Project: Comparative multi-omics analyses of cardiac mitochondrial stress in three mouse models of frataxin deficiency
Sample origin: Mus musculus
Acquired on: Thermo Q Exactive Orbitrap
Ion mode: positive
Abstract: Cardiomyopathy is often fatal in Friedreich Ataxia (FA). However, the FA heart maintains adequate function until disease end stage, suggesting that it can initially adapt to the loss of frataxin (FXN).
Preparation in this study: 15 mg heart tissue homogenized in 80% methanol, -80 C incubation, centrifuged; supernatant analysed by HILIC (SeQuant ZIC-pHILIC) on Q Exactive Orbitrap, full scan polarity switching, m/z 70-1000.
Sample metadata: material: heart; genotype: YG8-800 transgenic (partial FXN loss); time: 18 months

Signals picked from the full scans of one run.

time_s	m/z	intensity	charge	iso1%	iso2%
578	247.140	2.9e4	-	-	-
579	206.102	8.2e4	-	-	-
579	148.097	6.2e4	-	-	-
579	241.154	2.5e4	-	-	-
581	276.144	1.6e5	1	11	-
581	276.062	9.3e4	-	-	-
581	125.107	5.5e4	-	-	-
581	129.102	3.5e4	-	-	-
581	153.066	3.4e4	-	-	-
581	207.124	2.7e4	-	-	-
581	369.224	2.4e4	-	-	-
582	254.080	2.3e5	1	12	-
582	159.157	5.9e4	-	-	-
582	298.044	5.3e4	-	-	-
582	852.108	4.0e4	-	-	-
582	298.173	3.9e4	-	-	-
582	185.092	3.0e4	-	-	-
582	167.081	2.9e4	-	-	-
582	186.034	2.8e4	-	-	-
582	225.196	2.7e4	-	-	-
582	422.159	2.6e4	-	-	-
582	205.126	2.6e4	-	-	-
583	291.702	8.8e4	-	-	-
583	457.111	8.0e4	1	25	-
583	239.138	6.1e4	-	-	-
583	213.123	5.9e4	-	-	-
583	263.061	5.3e4	-	-	-
583	237.054	4.2e4	-	-	-
583	348.069	4.2e4	-	-	-
583	279.093	3.7e4	-	-	-
583	186.185	3.6e4	-	-	-
583	760.219	2.5e4	-	-	-
584	808.145	3.0e5	1	26	-
584	276.191	2.9e5	1	15	-
584	186.123	1.5e5	-	-	-
584	214.090	1.4e5	-	-	-
584	830.126	1.3e5	1	27	-
584	72.055	1.2e5	-	-	-
584	210.054	9.7e4	-	-	-
584	216.033	6.6e4	-	-	-
584	165.113	5.5e4	-	-	-
584	264.133	5.4e4	-	-	-
584	166.054	5.3e4	-	-	-
584	149.071	4.5e4	-	-	-
584	277.075	4.4e4	-	-	-
584	171.138	3.6e4	-	-	-
584	113.107	3.4e4	-	-	-
586	230.140	1.5e5	-	-	-
586	166.097	8.5e4	-	-	-
586	329.091	7.8e4	-	-	-
586	248.169	6.9e4	-	-	-
586	88.087	6.7e4	-	-	-
586	263.111	5.6e4	-	-	-
586	345.159	5.6e4	-	-	-
586	192.014	5.2e4	-	-	-
586	155.081	5.2e4	-	-	-
586	87.350	4.9e4	-	-	-
586	248.094	3.9e4	-	-	-
586	205.118	3.7e4	-	-	-
587	939.211	5.5e4	-	-	-
587	327.007	4.6e4	-	-	-
587	307.097	4.1e4	-	-	-
587	132.041	4.0e4	-	-	-
587	191.164	3.6e4	-	-	-
588	307.109	2.4e5	-	-	-
588	496.215	1.3e5	-	-	-
588	194.084	7.5e4	-	-	-
588	228.232	7.2e4	-	-	-
588	214.067	7.1e4	-	-	-
588	285.115	5.6e4	-	-	-
588	136.021	5.4e4	-	-	-
588	610.183	2.7e4	-	-	-
588	259.190	2.7e4	-	-	-
589	917.233	2.0e5	1	31	-
589	438.179	1.5e5	-	-	-
589	142.122	8.4e4	-	-	-
589	758.220	8.4e4	-	-	-
589	107.070	7.6e4	-	-	-
589	213.159	5.8e4	-	-	-
589	372.199	5.8e4	-	-	-
590	542.230	1.4e5	-	-	-
590	417.200	9.5e4	-	-	-
590	124.039	7.9e4	-	-	-
590	179.064	7.6e4	-	-	-
590	354.284	7.2e4	-	-	-
590	111.091	6.3e4	-	-	-
590	84.057	2.5e4	-	-	-
592	547.268	3.3e5	-	-	-
592	350.101	2.9e5	-	-	-
592	132.115	1.7e5	-	-	-
592	174.128	1.5e5	-	-	-
592	286.131	9.8e4	-	-	-
592	389.345	8.2e4	-	-	-
593	296.065	4.7e4	-	-	-
594	651.318	2.3e5	-	-	-
594	929.482	1.3e5	-	-	-
595	132.056	3.7e5	-	-	-
595	132.109	2.5e5	-	-	-
595	395.218	1.2e5	-	-	-
595	875.439	4.4e4	-	-	-
597	132.062	2.9e5	-	-	-
597	132.053	2.0e5	-	-	-
597	520.248	1.7e5	-	-	-
597	810.404	1.2e5	-	-	-
597	940.472	5.9e4	-	-	-
598	177.074	1.5e5	-	-	-
599	87.055	1.5e5	-	-	-
599	92.059	5.3e4	-	-	-
600	984.027	3.4e5	2	85	-
600	124.058	1.7e5	-	-	-
600	255.093	1.6e5	-	-	-
600	667.340	4.3e4	-	-	-
601	170.032	2.8e5	-	-	-
601	132.446	2.6e5	-	-	-
601	732.876	1.6e5	-	-	-
601	578.415	1.5e5	-	-	-
601	102.066	6.6e4	-	-	-
601	416.184	6.0e4	-	-	-
602	372.318	2.4e5	-	-	-
602	798.413	2.1e5	2	66	-
602	82.052	2.0e5	-	-	-
602	787.924	1.9e5	-	-	-
602	245.135	1.1e5	-	-	-
602	721.888	1.1e5	-	-	-
604	863.947	2.4e5	-	-	-
604	115.063	1.0e5	-	-	-
605	809.404	3.9e5	-	-	-
605	74.060	2.5e5	-	-	-
605	201.116	2.1e5	-	-	-
605	588.109	2.0e5	-	-	-
605	754.372	1.5e5	-	-	-
605	605.301	1.1e5	-	-	-
605	228.079	8.8e4	-	-	-
605	623.302	8.6e4	-	-	-
605	304.175	6.4e4	-	-	-
606	376.175	2.7e5	-	-	-
606	132.064	2.3e5	-	-	-
606	155.062	1.8e5	-	-	-
606	95.024	7.9e4	-	-	-
606	91.052	7.8e4	-	-	-
606	107.070	7.6e4	-	-	-
607	184.090	4.1e5	-	-	-
607	102.055	3.8e5	-	-	-
607	132.091	3.8e5	-	-	-
607	190.130	3.4e5	-	-	-
607	383.146	3.2e5	-	-	-
607	307.109	2.0e5	-	-	-
607	496.215	1.6e5	-	-	-
607	325.153	1.0e5	-	-	-
607	137.071	1.0e5	-	-	-
607	228.232	8.5e4	-	-	-
607	208.075	4.8e4	-	-	-
607	272.017	4.6e4	-	-	-
607	231.093	4.1e4	-	-	-
609	131.082	2.6e5	-	-	-
609	176.040	2.6e5	-	-	-
609	410.142	1.5e5	-	-	-
609	229.154	1.5e5	-	-	-
609	184.096	1.4e5	-	-	-
609	127.032	1.4e5	-	-	-
609	213.159	7.0e4	-	-	-
609	166.051	6.8e4	-	-	-
609	276.143	6.8e4	-	-	-
609	279.093	3.3e4	-	-	-
610	200.040	2.4e5	-	-	-
610	301.054	1.2e5	-	-	-
610	457.167	1.1e5	-	-	-
610	113.071	7.2e4	-	-	-
610	146.165	6.4e4	-	-	-
610	210.054	6.0e4	-	-	-
610	247.128	5.9e4	-	-	-
610	259.190	3.9e4	-	-	-
611	234.077	3.4e5	-	-	-
611	287.145	3.2e5	-	-	-
611	230.186	8.8e4	-	-	-
611	279.072	8.5e4	-	-	-
611	247.102	2.5e4	-	-	-
612	105.042	2.1e5	-	-	-
612	108.055	1.1e5	-	-	-
612	132.092	9.4e4	-	-	-
612	211.012	9.2e4	-	-	-
612	85.028	8.8e4	-	-	-
612	126.102	7.2e4	-	-	-
612	404.087	6.3e4	-	-	-
612	222.054	6.1e4	-	-	-
612	329.004	5.4e4	-	-	-
612	164.143	5.2e4	-	-	-
612	355.109	4.4e4	-	-	-
612	116.107	4.1e4	-	-	-
612	157.133	3.9e4	-	-	-
613	215.069	3.7e5	-	-	-
613	157.074	2.2e5	-	-	-
613	465.098	1.6e5	-	-	-
613	420.014	1.6e5	-	-	-
613	269.039	1.1e5	-	-	-
613	128.070	9.4e4	-	-	-
613	166.097	9.3e4	-	-	-
613	112.050	9.1e4	-	-	-
613	295.000	9.0e4	-	-	-
613	203.114	7.8e4	-	-	-
613	225.071	7.7e4	-	-	-
613	213.123	6.5e4	-	-	-
613	139.050	6.0e4	-	-	-
613	144.102	5.8e4	-	-	-
613	292.203	5.3e4	-	-	-
613	101.023	5.2e4	-	-	-
613	290.171	4.9e4	-	-	-
613	245.080	4.8e4	-	-	-
613	155.081	4.8e4	-	-	-
613	152.070	4.0e4	-	-	-
613	149.023	3.9e4	-	-	-
615	111.055	3.9e5	1	8	-
615	204.123	2.5e5	-	-	-
615	228.053	2.1e5	-	-	-
615	246.181	2.0e5	-	-	-
615	151.096	8.7e4	-	-	-
615	185.165	8.4e4	-	-	-
615	169.079	8.0e4	-	-	-
615	165.113	6.0e4	-	-	-
615	142.122	5.8e4	-	-	-
615	114.055	4.2e4	-	-	-
615	531.120	4.1e4	-	-	-
615	159.099	4.1e4	-	-	-
615	97.076	4.1e4	-	-	-
615	167.081	3.9e4	-	-	-
615	183.061	3.6e4	-	-	-
616	523.047	4.0e5	-	-	-
616	648.062	1.5e5	-	-	-
616	85.028	8.9e4	-	-	-
616	102.091	6.9e4	-	-	-
616	507.120	6.1e4	-	-	-
616	239.138	6.0e4	-	-	-
616	186.034	4.9e4	-	-	-
616	151.086	4.5e4	-	-	-
616	84.081	4.2e4	-	-	-
616	168.123	3.7e4	-	-	-
616	684.202	3.6e4	-	-	-
616	382.037	3.5e4	-	-	-
616	110.060	2.6e4	-	-	-
617	773.076	3.8e5	1	34	32
617	525.042	6.9e4	-	-	-
617	172.116	6.6e4	-	-	-
617	163.115	4.9e4	-	-	-
617	137.065	4.2e4	-	-	-
617	89.071	3.8e4	-	-	-
617	487.066	3.7e4	-	-	-
617	128.045	3.7e4	-	-	-
617	130.061	3.3e4	-	-	-
618	84.044	1.6e5	-	-	-
618	610.085	1.4e5	-	-	-
618	735.098	1.0e5	-	-	-
618	240.096	7.7e4	-	-	-
618	358.196	6.3e4	-	-	-
618	699.575	5.0e4	-	-	-
618	160.108	5.0e4	-	-	-
618	860.112	4.8e4	-	-	-
618	227.060	4.6e4	-	-	-
618	239.102	4.3e4	-	-	-
618	985.127	4.1e4	-	-	-
618	612.080	3.8e4	-	-	-
618	367.164	3.8e4	-	-	-
618	124.075	3.8e4	-	-	-
619	144.982	1.2e5	-	-	-
619	126.054	1.2e5	-	-	-
619	92.016	1.1e5	-	-	-
619	173.021	1.1e5	-	-	-
619	389.345	6.1e4	-	-	-
619	159.157	5.7e4	-	-	-
619	248.169	5.4e4	-	-	-
619	186.185	5.3e4	-	-	-
619	392.287	4.7e4	-	-	-
619	98.984	4.7e4	-	-	-
619	760.217	2.5e4	-	-	-
621	189.123	2.0e5	-	-	-
621	170.092	1.4e5	-	-	-
621	140.010	1.2e5	-	-	-
621	198.123	1.1e5	-	-	-
621	229.227	9.2e4	-	-	-
621	389.103	5.7e4	-	-	-
621	195.087	5.5e4	-	-	-
622	235.041	3.6e5	-	-	-
622	485.070	2.2e5	-	-	-
622	230.044	1.7e5	-	-	-
622	162.076	1.6e5	-	-	-
622	180.105	1.4e5	-	-	-
622	249.110	1.0e5	-	-	-
622	179.063	9.5e4	-	-	-
622	314.032	7.6e4	-	-	-
622	322.106	4.3e4	-	-	-
622	83.062	4.0e4	-	-	-
622	76.076	2.7e4	-	-	-
623	190.107	1.4e5	-	-	-
623	234.077	1.1e5	-	-	-
623	349.117	1.1e5	-	-	-
623	131.162	9.9e4	-	-	-
623	99.055	9.8e4	-	-	-
623	373.321	4.2e4	-	-	-
624	822.115	1.8e5	1	37	-
624	189.030	1.5e5	-	-	-
624	947.129	1.2e5	1	88	-
624	124.039	1.1e5	-	-	-
624	144.048	1.0e5	-	-	-
625	74.096	3.5e5	-	-	-
625	149.038	2.7e5	-	-	-
625	219.097	1.9e5	-	-	-
625	202.122	1.6e5	-	-	-
625	884.621	1.6e5	1	76	-
625	688.588	1.4e5	-	-	-
625	885.123	6.0e4	-	-	-
627	130.022	2.5e5	-	-	-
627	630.073	2.2e5	-	-	-
627	895.133	1.6e5	-	-	-
627	697.601	8.4e4	-	-	-
627	822.616	7.9e4	2	82	-
627	957.652	7.7e4	-	-	-
627	698.599	7.2e4	-	-	-
628	168.048	2.9e5	-	-	-
628	830.628	2.4e5	1	70	-
628	128.012	2.1e5	-	-	-
628	168.045	2.0e5	-	-	-
628	273.018	1.8e5	-	-	-
628	505.057	1.7e5	-	-	-
628	447.346	1.4e5	-	-	-
629	225.123	1.8e5	-	-	-
629	144.046	1.8e5	-	-	-
629	397.123	1.5e5	-	-	-
630	130.056	4.0e5	-	-	-
631	151.096	1.7e5	-	-	-
631	74.023	6.2e4	-	-	-
632	216.063	3.0e5	-	-	-
632	418.159	6.3e4	-	-	-
632	110.060	5.5e4	-	-	-
634	380.111	3.1e5	-	-	-
634	668.189	2.5e5	-	-	-
634	197.165	2.3e5	-	-	-
634	793.202	2.1e5	-	-	-
634	75.031	1.2e5	-	-	-
634	240.096	1.2e5	-	-	-
634	918.217	1.1e5	-	-	-
634	593.414	1.1e5	-	-	-
634	160.133	1.0e5	-	-	-
634	327.007	5.9e4	-	-	-
635	129.065	2.8e5	1	18	-
635	190.118	2.2e5	-	-	-
635	361.182	1.7e5	-	-	-
635	229.154	1.4e5	-	-	-
635	112.039	1.3e5	-	-	-
635	85.052	8.6e4	-	-	-
636	147.065	3.3e5	-	-	-
636	147.091	2.0e5	-	-	-
636	82.052	1.9e5	-	-	-
636	161.128	1.7e5	-	-	-
636	794.130	1.7e5	-	-	-
636	230.140	1.7e5	-	-	-
636	170.092	1.6e5	-	-	-
636	240.053	1.3e5	-	-	-
636	290.134	1.1e5	-	-	-
636	775.071	9.4e4	-	-	-
636	96.044	9.0e4	-	-	-
636	80.049	7.5e4	-	-	-
636	136.112	6.8e4	-	-	-
636	95.024	5.5e4	-	-	-
636	258.064	4.6e4	-	-	-
637	87.044	2.9e5	-	-	-
637	274.091	1.1e5	-	-	-
637	166.097	9.5e4	-	-	-
637	509.103	9.5e4	-	-	-
637	255.046	9.4e4	-	-	-
637	815.183	9.1e4	-	-	-
637	225.053	8.8e4	-	-	-
637	795.057	8.7e4	-	-	-
637	179.063	8.3e4	-	-	-
637	228.232	7.8e4	-	-	-
637	565.156	7.7e4	-	-	-
637	84.081	7.2e4	-	-	-
637	774.077	6.4e4	-	-	-
637	759.130	6.4e4	-	-	-
637	229.067	5.9e4	-	-	-
637	136.022	5.4e4	-	-	-
638	86.060	3.2e5	-	-	-
638	810.132	3.1e5	1	36	-
638	544.102	2.2e5	-	-	-
638	185.032	2.0e5	-	-	-
638	419.087	1.7e5	-	-	-
638	151.047	1.4e5	-	-	-
638	204.134	1.3e5	-	-	-
638	294.072	9.6e4	-	-	-
638	199.180	8.3e4	-	-	-
638	276.166	8.3e4	-	-	-
638	420.014	7.8e4	-	-	-
638	159.157	7.7e4	-	-	-
638	116.082	6.3e4	-	-	-
638	225.072	5.3e4	-	-	-
638	328.149	4.6e4	-	-	-
638	342.165	4.1e4	-	-	-
638	634.117	3.7e4	-	-	-
640	315.127	1.6e5	-	-	-
640	359.191	1.2e5	-	-	-
640	343.164	1.1e5	-	-	-
640	132.072	1.1e5	-	-	-
